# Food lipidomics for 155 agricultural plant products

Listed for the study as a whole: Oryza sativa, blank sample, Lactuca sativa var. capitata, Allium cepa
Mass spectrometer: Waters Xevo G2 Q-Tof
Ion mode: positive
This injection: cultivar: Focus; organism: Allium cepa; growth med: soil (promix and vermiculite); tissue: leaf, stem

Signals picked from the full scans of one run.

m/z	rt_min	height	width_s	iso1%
978.734	10.47	2.9e2	1	-
714.506	10.48	6.2e2	5	-
977.698	10.48	5.5e2	2	-
977.740	10.48	2.8e2	2	-
1219.055	10.49	5.3e2	4	-
171.137	10.49	2.8e2	2	-
913.885	10.49	2.7e2	2	-
824.810	10.49	9.4e2	5	-
888.845	10.49	5.0e2	1	-
279.159	10.50	4.5e2	1	-
1220.029	10.50	7.0e2	2	-
338.336	10.50	3.6e2	3	-
825.829	10.50	7.6e2	3	43
716.506	10.50	4.3e2	1	-
695.455	10.50	4.2e2	2	-
715.510	10.50	2.8e2	2	-
907.516	10.50	2.6e2	3	-
871.588	10.51	8.5e2	2	-
966.902	10.51	6.2e2	2	-
782.573	10.51	4.1e2	3	-
949.902	10.51	3.5e2	1	44
987.907	10.51	3.0e2	2	-
170.128	10.52	1.0e3	5	-
118.089	10.52	5.8e2	1	-
190.956	10.52	1.1e3	3	-
392.290	10.52	6.0e2	4	-
887.826	10.52	5.8e2	1	-
894.543	10.52	5.0e2	3	39
912.815	10.52	3.0e2	2	-
1206.049	10.53	3.7e2	1	-
980.913	10.53	3.2e2	3	-
850.826	10.53	2.7e2	1	-
188.957	10.53	8.3e2	16	-
427.381	10.53	4.3e2	3	-
936.879	10.53	4.1e2	3	-
149.929	10.54	7.8e2	3	-
688.496	10.54	5.0e2	2	-
279.156	10.54	3.7e2	2	-
780.546	10.54	3.1e2	1	-
147.940	10.54	2.7e2	2	-
